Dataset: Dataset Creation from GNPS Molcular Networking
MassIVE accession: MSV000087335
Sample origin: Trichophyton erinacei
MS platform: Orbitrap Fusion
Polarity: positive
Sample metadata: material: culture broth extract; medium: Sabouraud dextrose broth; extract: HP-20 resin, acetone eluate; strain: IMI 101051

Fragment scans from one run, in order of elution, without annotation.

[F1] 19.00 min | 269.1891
m=159.1040 i=38
m=173.1090 i=19
m=199.1260 i=31
m=209.1931 i=23
m=211.1771 i=21
m=213.0790 i=34
m=225.2391 i=35
m=227.1671 i=49
m=241.2261 i=60
m=251.2010 i=100

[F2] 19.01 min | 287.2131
m=213.1480 i=12
m=227.2371 i=18
m=229.2121 i=20
m=241.1441 i=25
m=251.1701 i=17
m=257.1131 i=13
m=259.2231 i=28
m=260.1121 i=19
m=269.2041 i=100
m=270.1311 i=21

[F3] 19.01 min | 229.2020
m=119.1390 i=16
m=131.0581 i=16
m=133.1761 i=15
m=171.1101 i=17
m=173.1031 i=15
m=185.1140 i=26
m=187.1441 i=44
m=201.1531 i=44
m=211.1160 i=100
m=212.0431 i=19

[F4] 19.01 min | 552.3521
m=349.2031 i=16
m=350.2541 i=14
m=516.3050 i=7
m=533.3461 i=100
m=534.3821 i=98
m=535.3370 i=17

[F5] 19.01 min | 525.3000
m=281.2170 i=8
m=365.2440 i=4
m=453.2601 i=8
m=471.3000 i=23
m=489.3461 i=61
m=506.3101 i=13
m=507.3381 i=100
m=508.3990 i=6

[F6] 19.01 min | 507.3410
m=263.1740 i=5
m=281.0651 i=8
m=435.2680 i=5
m=453.2541 i=19
m=471.3061 i=54
m=488.4160 i=21
m=489.3121 i=100
m=490.1660 i=8

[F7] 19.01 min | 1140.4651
m=488.1300 i=23
m=540.2291 i=43
m=573.2490 i=45
m=601.3190 i=100
m=602.3121 i=39
m=857.4131 i=53
m=970.2571 i=64
m=971.4891 i=23
m=1027.3860 i=64
m=1028.3671 i=23

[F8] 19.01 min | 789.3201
m=431.3141 i=4
m=488.1901 i=4
m=573.3491 i=26
m=574.3201 i=9
m=583.3441 i=4
m=601.3201 i=100
m=602.3221 i=26

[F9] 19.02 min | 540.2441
m=412.1691 i=19
m=468.5261 i=4
m=469.2150 i=100
m=470.1431 i=14

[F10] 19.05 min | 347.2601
m=209.0510 i=35
m=209.9111 i=5
m=251.1591 i=100
m=252.1210 i=16
m=291.2451 i=26
m=292.1561 i=7
m=329.1931 i=17

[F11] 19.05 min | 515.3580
m=194.1341 i=7
m=275.2200 i=9
m=277.1470 i=8
m=329.2650 i=14
m=343.1460 i=6
m=347.1451 i=8
m=427.2410 i=7
m=487.1381 i=5
m=497.2890 i=100
m=498.2480 i=45

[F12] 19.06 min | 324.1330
m=239.0760 i=100
m=240.0500 i=15
m=256.0300 i=23
m=257.0211 i=21
m=268.0261 i=8
m=306.1370 i=8

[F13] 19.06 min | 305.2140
m=211.1830 i=12
m=229.1751 i=46
m=241.2221 i=35
m=251.2091 i=15
m=257.1131 i=13
m=259.2440 i=22
m=262.1151 i=58
m=269.1781 i=98
m=287.2090 i=100
m=288.2321 i=13

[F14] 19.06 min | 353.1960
m=239.1041 i=23
m=306.1280 i=15
m=307.2121 i=20
m=317.1830 i=16
m=324.1430 i=100
m=325.1731 i=39
m=326.1280 i=8
m=334.1591 i=25
m=335.1891 i=79
m=336.1301 i=11

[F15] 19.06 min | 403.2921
m=319.2430 i=32
m=347.2570 i=43
m=358.1841 i=46
m=361.2220 i=30
m=374.2220 i=27
m=375.2270 i=37
m=376.1360 i=100
m=384.3121 i=52
m=385.1970 i=67
m=386.1381 i=30

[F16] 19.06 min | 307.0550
m=262.9401 i=4
m=277.0341 i=100
m=277.9730 i=16
m=279.0431 i=5
m=289.0621 i=48
m=290.0891 i=6

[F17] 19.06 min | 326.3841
m=186.2211 i=100
m=187.1461 i=21

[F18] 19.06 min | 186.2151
m=56.8991 i=100
m=85.0890 i=61
m=85.9610 i=20
m=131.0500 i=8
m=145.0940 i=27
m=159.1461 i=45
m=167.9571 i=13

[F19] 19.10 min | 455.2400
m=241.1491 i=22
m=254.1131 i=92
m=322.1571 i=21
m=369.1310 i=27
m=387.1670 i=91
m=388.1301 i=18
m=399.1111 i=72
m=427.1920 i=37
m=437.1890 i=100
m=438.2010 i=28

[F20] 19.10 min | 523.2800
m=309.1431 i=22
m=322.1820 i=49
m=323.1690 i=12
m=454.2451 i=11
m=455.1810 i=94
m=456.1750 i=18
m=467.1821 i=100
m=468.2040 i=27
m=495.2511 i=12
m=505.2231 i=22

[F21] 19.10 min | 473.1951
m=327.1530 i=11
m=387.1300 i=11
m=405.1440 i=6
m=417.1701 i=4
m=455.1591 i=100
m=456.1230 i=26

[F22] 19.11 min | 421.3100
m=239.1761 i=12
m=253.2171 i=12
m=279.1620 i=13
m=281.2461 i=22
m=335.2970 i=44
m=365.2251 i=13
m=379.1410 i=16
m=393.3091 i=14
m=403.2961 i=100
m=404.2440 i=31

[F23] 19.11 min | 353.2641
m=171.0431 i=22
m=185.1240 i=22
m=199.1241 i=36
m=211.1940 i=24
m=213.1371 i=62
m=227.1861 i=34
m=267.2281 i=100
m=268.1630 i=16
m=335.2621 i=91
m=336.3321 i=23

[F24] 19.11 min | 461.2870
m=165.0431 i=21
m=263.2041 i=100
m=264.1291 i=19
m=307.1941 i=74
m=308.1541 i=14
m=415.2770 i=41
m=416.2861 i=14
m=433.2771 i=26
m=443.2760 i=74
m=444.2650 i=21

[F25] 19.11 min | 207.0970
m=134.0841 i=10
m=151.0221 i=9
m=151.9521 i=10
m=164.0811 i=100
m=165.0211 i=18
m=178.1881 i=34
m=179.0931 i=42
m=189.1440 i=21
m=190.1201 i=11
m=202.0980 i=10

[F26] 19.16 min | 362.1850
m=263.0930 i=7
m=291.1250 i=100
m=292.0600 i=21
m=309.0760 i=11
m=344.1230 i=7

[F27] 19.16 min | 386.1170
m=340.1110 i=73
m=341.1030 i=21
m=358.0790 i=100
m=359.1040 i=28

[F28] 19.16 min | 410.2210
m=279.1081 i=100
m=280.0781 i=26
m=347.1740 i=27
m=364.1211 i=34
m=365.1331 i=26
m=367.1920 i=17
m=382.2431 i=31
m=383.2421 i=30
m=392.2580 i=82
m=393.1801 i=41

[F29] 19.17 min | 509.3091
m=437.3281 i=6
m=455.3340 i=23
m=473.3580 i=68
m=490.6951 i=10
m=491.3351 i=100

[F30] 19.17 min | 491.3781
m=211.1430 i=4
m=437.2730 i=15
m=455.3260 i=45
m=473.3441 i=100
m=474.2391 i=4

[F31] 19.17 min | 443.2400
m=155.0770 i=7
m=313.0831 i=14
m=330.1790 i=27
m=398.2301 i=100
m=399.1840 i=14
m=415.2310 i=29
m=416.1541 i=6
m=424.2161 i=14
m=425.1581 i=7
m=426.1420 i=8

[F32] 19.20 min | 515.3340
m=343.2500 i=26
m=344.2491 i=13
m=361.2291 i=34
m=373.2220 i=8
m=479.3340 i=8
m=487.2390 i=12
m=496.1211 i=10
m=497.3151 i=100
m=498.2991 i=44
m=499.2951 i=7

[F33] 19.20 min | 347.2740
m=208.9640 i=14
m=251.1751 i=33
m=252.2720 i=7
m=291.1771 i=100
m=292.1450 i=27
m=322.0871 i=6
m=329.3900 i=30
m=336.1220 i=6

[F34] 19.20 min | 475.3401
m=371.2310 i=4
m=421.3140 i=13
m=438.2870 i=9
m=439.3051 i=48
m=440.3771 i=6
m=456.3401 i=27
m=457.3571 i=100
m=458.2971 i=9

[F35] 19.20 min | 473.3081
m=303.2371 i=5
m=387.3210 i=17
m=388.1640 i=6
m=409.3481 i=10
m=419.3490 i=19
m=420.2241 i=6
m=437.2801 i=41
m=438.2261 i=18
m=455.3221 i=100
m=456.2891 i=35

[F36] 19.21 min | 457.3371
m=201.1191 i=6
m=217.1671 i=5
m=353.1591 i=9
m=371.2610 i=14
m=403.3911 i=4
m=421.2951 i=30
m=422.2211 i=6
m=438.3741 i=20
m=439.3370 i=100
m=440.2620 i=20

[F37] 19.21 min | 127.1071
m=70.0661 i=35
m=70.9881 i=25
m=82.0061 i=100
m=83.0211 i=5
m=100.0281 i=8
m=110.0480 i=4

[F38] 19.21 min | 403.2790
m=305.1530 i=38
m=321.1890 i=34
m=347.2290 i=49
m=357.0840 i=34
m=358.1861 i=50
m=361.1830 i=43
m=375.2551 i=62
m=384.2241 i=68
m=385.2681 i=100
m=386.3421 i=39

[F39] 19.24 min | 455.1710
m=241.0631 i=23
m=254.1271 i=100
m=322.1090 i=18
m=369.1861 i=21
m=387.1480 i=88
m=388.1070 i=25
m=399.1041 i=64
m=427.1501 i=33
m=437.1931 i=89
m=438.1710 i=34

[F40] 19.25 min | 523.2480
m=309.1471 i=20
m=310.1210 i=12
m=322.1551 i=49
m=323.1291 i=13
m=455.1521 i=89
m=456.1801 i=15
m=467.1920 i=100
m=468.2231 i=35
m=495.1821 i=11
m=505.2241 i=29

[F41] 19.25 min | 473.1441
m=327.1571 i=11
m=387.2161 i=13
m=404.0370 i=5
m=405.1281 i=5
m=417.1411 i=8
m=455.1820 i=100
m=456.2031 i=29

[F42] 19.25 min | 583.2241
m=451.2561 i=5
m=510.2191 i=14
m=511.2401 i=10
m=523.2321 i=21
m=524.2200 i=100
m=525.2210 i=44
m=565.2211 i=30
m=566.2380 i=12

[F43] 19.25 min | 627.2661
m=568.2661 i=16
m=569.2531 i=7
m=583.2350 i=100
m=584.2560 i=48
m=585.3500 i=5
m=609.2581 i=28
m=610.2220 i=13

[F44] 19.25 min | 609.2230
m=537.2000 i=19
m=549.2651 i=34
m=550.2950 i=100
m=551.2650 i=51
m=555.2911 i=24
m=565.2371 i=51
m=566.2051 i=20
m=567.2430 i=18
m=591.2590 i=49
m=592.1960 i=25

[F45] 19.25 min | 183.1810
m=70.0451 i=6
m=127.1581 i=14
m=138.1421 i=88
m=139.1361 i=6
m=155.1271 i=100
m=156.0751 i=7

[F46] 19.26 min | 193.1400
m=69.9781 i=30
m=105.1071 i=32
m=107.0810 i=20
m=119.1151 i=6
m=151.1381 i=15
m=152.1090 i=15
m=164.1671 i=14
m=165.1531 i=29
m=166.1141 i=32
m=175.2080 i=100

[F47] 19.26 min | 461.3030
m=165.0641 i=25
m=263.2041 i=13
m=277.2450 i=61
m=293.1880 i=100
m=294.1311 i=14
m=346.2751 i=10
m=415.2820 i=34
m=433.2851 i=29
m=443.2661 i=53
m=444.2191 i=10

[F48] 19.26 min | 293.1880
m=163.0680 i=4
m=208.1721 i=100
m=220.1231 i=12
m=247.1740 i=9
m=250.0911 i=8
m=275.2151 i=79
m=276.1641 i=27

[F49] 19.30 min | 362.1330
m=263.0680 i=5
m=291.1050 i=100
m=292.0580 i=21
m=309.0860 i=10
m=344.0811 i=8

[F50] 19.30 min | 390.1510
m=247.0611 i=100
m=248.0601 i=21
m=275.0661 i=6
m=290.1681 i=8
m=291.0301 i=12
m=344.1260 i=9
m=345.2511 i=6
m=362.1391 i=10
m=371.1541 i=7
m=373.0821 i=6

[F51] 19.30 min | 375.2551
m=265.1421 i=52
m=277.1381 i=39
m=279.1501 i=43
m=291.1481 i=59
m=293.2580 i=38
m=305.1841 i=68
m=319.2520 i=100
m=333.2341 i=48
m=357.2340 i=77
m=358.1561 i=37

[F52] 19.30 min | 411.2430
m=279.0820 i=43
m=364.1171 i=24
m=365.2421 i=24
m=366.2910 i=35
m=375.3391 i=18
m=382.2071 i=20
m=383.2061 i=32
m=392.2981 i=45
m=393.2780 i=100
m=394.2491 i=68

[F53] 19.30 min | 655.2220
m=523.2330 i=6
m=582.2441 i=13
m=583.2720 i=8
m=595.2051 i=14
m=596.2441 i=100
m=597.2560 i=46
m=637.2411 i=25
m=638.1750 i=11

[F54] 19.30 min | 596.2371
m=523.2021 i=74
m=524.2280 i=35
m=536.2001 i=13
m=537.2261 i=100
m=538.2300 i=44
m=551.2460 i=23
m=552.2430 i=14
m=581.2090 i=17
m=582.2420 i=8
m=596.2430 i=26

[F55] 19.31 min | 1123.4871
m=573.1990 i=28
m=601.3701 i=91
m=602.3091 i=18
m=840.3460 i=53
m=841.2571 i=18
m=953.3790 i=40
m=954.3500 i=18
m=1010.4001 i=100
m=1011.3511 i=47
m=1105.5250 i=18

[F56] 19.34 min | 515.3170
m=217.9811 i=5
m=275.1320 i=5
m=293.2131 i=6
m=343.1840 i=10
m=361.2520 i=13
m=427.2771 i=5
m=472.2521 i=6
m=487.3331 i=8
m=497.3321 i=100
m=498.4751 i=32

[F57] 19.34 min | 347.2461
m=251.0910 i=23
m=252.0151 i=11
m=291.1810 i=100
m=292.1641 i=17
m=329.1981 i=10

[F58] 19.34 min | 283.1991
m=213.1311 i=58
m=223.1561 i=33
m=225.1350 i=39
m=227.2300 i=42
m=239.1411 i=42
m=240.2351 i=34
m=241.1580 i=74
m=255.2641 i=45
m=265.1660 i=100
m=266.1730 i=41

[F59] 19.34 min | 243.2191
m=145.1291 i=33
m=147.1101 i=16
m=159.1461 i=24
m=183.0451 i=26
m=185.1871 i=19
m=187.0821 i=27
m=199.1771 i=32
m=201.1731 i=58
m=215.1181 i=38
m=225.1621 i=100

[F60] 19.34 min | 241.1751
m=145.0630 i=16
m=157.1291 i=33
m=171.0681 i=41
m=185.2271 i=46
m=197.0670 i=14
m=199.1651 i=100
m=211.1540 i=14
m=213.1631 i=38
m=223.1820 i=48
m=226.1261 i=15
